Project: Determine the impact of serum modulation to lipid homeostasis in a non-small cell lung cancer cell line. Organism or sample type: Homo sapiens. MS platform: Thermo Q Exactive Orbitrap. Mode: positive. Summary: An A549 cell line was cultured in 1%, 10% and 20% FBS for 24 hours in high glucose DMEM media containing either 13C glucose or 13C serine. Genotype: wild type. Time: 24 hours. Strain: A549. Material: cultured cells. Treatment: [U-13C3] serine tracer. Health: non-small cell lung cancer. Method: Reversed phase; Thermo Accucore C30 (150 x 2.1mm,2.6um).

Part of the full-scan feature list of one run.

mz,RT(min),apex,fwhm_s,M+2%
571.303,24.53,6.2e5,985,-
338.180,24.53,2.7e5,827,-
777.232,24.53,1.6e5,27,-
731.586,24.53,1.4e5,6,-
888.443,24.53,1.3e5,21,-
967.849,24.53,1.2e5,16,-
848.516,24.53,1.1e5,25,-
670.241,24.53,1.1e5,117,-
804.488,24.53,1.0e5,64,-
503.107,24.53,9.6e4,112,-
718.384,24.53,9.3e4,13,-
324.237,24.53,8.3e4,4,-
436.217,24.54,3.8e5,912,-
463.130,24.54,2.8e5,883,-
989.832,24.54,2.5e5,5,-
579.524,24.54,2.1e5,6,-
733.548,24.54,2.0e5,20,-
984.877,24.54,1.7e5,7,-
575.501,24.54,1.6e5,9,-
1058.292,24.54,1.3e5,11,-
588.353,24.54,1.3e5,717,-
424.363,24.54,1.2e5,215,-
896.295,24.54,1.0e5,26,-
556.297,24.54,9.9e4,388,-
566.572,24.54,8.7e4,19,-
616.463,24.55,6.5e5,1127,-
790.588,24.55,3.1e5,44,-
605.550,24.55,2.2e5,9,-
934.878,24.55,1.9e5,6,-
468.389,24.55,1.7e5,279,-
913.697,24.55,1.4e5,7,-
998.286,24.55,1.1e5,20,-
925.270,24.55,1.0e5,24,-
694.327,24.55,1.0e5,45,-
447.116,24.55,9.4e4,5,-
852.248,24.55,8.5e4,10,-
849.634,24.55,8.1e4,32,-
628.194,24.56,5.9e5,938,-
913.760,24.56,3.4e5,9,-
940.831,24.56,3.2e5,19,-
730.582,24.56,2.4e5,7,-
716.617,24.56,2.3e5,6,-
372.100,24.56,2.3e5,868,-
1030.877,24.56,2.0e5,12,-
704.210,24.56,1.7e5,23,-
357.066,24.56,1.1e5,685,-
788.573,24.56,1.1e5,59,-
933.864,24.56,9.0e4,7,-
1003.849,24.56,8.8e4,6,-
908.234,24.57,1.3e5,12,-
460.275,24.57,9.3e4,45,-
929.735,24.57,9.0e4,6,-
549.487,24.58,2.5e5,7,-
984.804,24.58,1.7e5,9,-
563.540,24.58,1.2e5,4,-
851.250,24.58,1.1e5,72,-
596.290,24.58,9.2e4,233,-
856.774,24.59,2.7e5,6,-
829.801,24.59,2.5e5,7,-
992.862,24.59,8.2e4,20,-
629.195,24.60,3.2e5,925,-
938.816,24.60,1.4e5,5,-
1164.286,24.60,1.1e5,20,-
538.287,24.60,9.1e4,236,-
892.540,24.60,9.0e4,24,-
631.193,24.60,8.3e4,45,-
537.524,24.61,1.4e5,8,-
698.359,24.61,1.3e5,158,-
600.467,24.61,1.2e5,180,-
778.229,24.61,1.2e5,25,-
542.391,24.61,1.0e5,159,-
587.310,24.61,8.5e4,7,-
612.163,24.62,1.6e5,705,-
958.861,24.62,1.4e5,7,-
903.721,24.62,1.3e5,7,-
910.256,24.62,1.2e5,38,-
557.409,24.62,1.0e5,159,-
610.595,24.62,9.3e4,8,-
887.745,24.63,5.0e5,6,21
579.535,24.63,2.0e5,9,-
523.471,24.63,1.8e5,6,-
481.156,24.63,1.3e5,122,-
1132.313,24.63,1.2e5,15,-
963.819,24.63,1.1e5,5,-
1250.301,24.63,8.4e4,2,-
686.181,24.63,8.1e4,2,-
1388.380,24.65,5.0e5,7,-
1391.878,24.65,2.0e5,6,-
832.774,24.65,1.7e5,9,-
836.238,24.65,1.4e5,11,-
1387.378,24.65,1.1e5,5,-
249.185,24.65,9.2e4,578,-
1391.378,24.66,2.9e5,6,-
578.437,24.66,1.1e5,10,-
688.602,24.67,6.7e5,7,-
957.787,24.67,2.6e5,7,-
1387.879,24.67,2.4e5,6,-
1390.878,24.68,3.8e5,7,-
369.351,24.68,2.5e5,9,-
693.557,24.68,9.8e4,6,-
1056.893,24.69,9.9e4,10,-
806.760,24.71,1.2e5,8,-
936.836,24.74,8.5e4,6,-
933.788,24.79,2.6e5,9,25
921.788,24.79,1.3e5,11,-
918.842,24.80,1.9e5,11,-
843.741,24.81,1.2e5,8,-
917.836,24.83,5.8e5,9,-
1004.863,24.83,3.4e5,11,-
915.778,24.83,1.4e5,8,-
968.808,24.86,1.1e5,7,-
975.910,24.86,1.0e5,5,-
916.782,24.86,1.0e5,8,-
895.772,24.87,3.7e5,9,21
946.874,24.87,1.1e5,6,-
911.746,24.89,9.5e4,9,-
919.849,24.89,8.4e4,13,-
376.395,24.90,5.0e5,6,-
893.830,24.90,1.1e5,9,-
869.832,24.90,8.2e4,6,-
491.374,24.90,8.1e4,14,-
619.615,24.91,5.8e5,6,9
624.570,24.91,1.6e5,6,-
889.762,24.91,1.6e5,8,-
858.791,24.91,1.5e5,9,-
1316.199,24.92,2.0e5,5,54
985.819,24.92,1.1e5,20,-
650.587,24.92,9.1e4,6,-
869.757,24.94,3.6e5,8,23
978.848,24.95,5.6e5,10,-
742.649,24.95,5.6e5,8,16
735.547,24.95,5.3e5,8,14
885.730,24.95,8.1e4,8,-
959.804,24.96,1.8e5,10,-
836.798,24.96,1.2e5,17,-
839.748,24.98,1.5e5,13,-
937.841,25.00,1.4e5,11,-
393.297,25.00,8.5e4,40,-
843.741,25.01,1.6e5,7,-
563.542,25.02,1.2e5,12,-
936.837,25.02,2.3e5,11,-
934.823,25.02,1.1e5,6,-
809.779,25.04,5.0e5,12,-
813.731,25.04,2.0e5,11,-
523.452,25.04,9.5e4,42,-
915.777,25.06,8.6e4,6,-
861.810,25.07,1.2e5,18,-
910.822,25.08,4.9e5,8,-
579.515,25.08,9.2e4,37,-
787.715,25.08,9.2e4,6,-
535.510,25.09,1.1e5,11,-
509.492,25.09,1.0e5,9,-
782.760,25.10,5.4e5,7,14
1032.894,25.10,2.1e5,20,-
537.525,25.11,1.6e5,9,-
908.807,25.11,1.4e5,6,-
968.864,25.11,1.2e5,21,-
477.464,25.11,8.2e4,19,-
943.851,25.16,1.8e5,10,-
958.879,25.17,2.0e5,8,-
951.777,25.17,1.6e5,10,-
935.803,25.19,5.8e5,10,22
942.847,25.19,3.0e5,10,-
1011.835,25.19,8.9e4,4,-
631.565,25.20,1.2e5,9,-
959.881,25.20,1.1e5,13,-
664.602,25.21,4.3e5,9,-
301.216,25.21,8.8e4,33,-
403.232,25.22,1.1e5,576,-
849.634,25.23,8.5e4,17,-
322.176,25.23,8.5e4,3,-
528.374,25.25,8.3e4,16,-
933.865,25.27,4.9e5,10,-
929.835,25.27,2.9e5,8,-
603.534,25.27,1.8e5,9,-
322.185,25.27,8.8e4,580,-
1043.883,25.27,8.8e4,10,-
957.867,25.28,4.4e5,26,-
525.274,25.29,2.2e5,983,-
910.257,25.29,8.5e4,34,-
605.550,25.30,6.7e5,9,-
728.634,25.30,1.1e5,6,-
1132.313,25.30,9.1e4,48,-
630.331,25.31,1.9e5,102,-
848.806,25.32,1.4e5,9,-
586.336,25.32,1.0e5,692,-
695.572,25.33,4.7e5,7,15
566.572,25.33,1.0e5,556,-
453.238,25.33,8.9e4,41,-
848.516,25.33,8.7e4,38,-
304.299,25.33,8.3e4,69,-
577.518,25.33,4.6e5,7,-
718.649,25.33,1.4e5,5,-
711.547,25.33,1.4e5,7,-
896.296,25.33,8.4e4,30,-
1017.865,25.34,1.3e5,7,-
1012.908,25.34,9.3e4,6,-
962.911,25.34,9.0e4,5,-
984.275,25.34,9.0e4,40,-
941.731,25.34,9.0e4,6,-
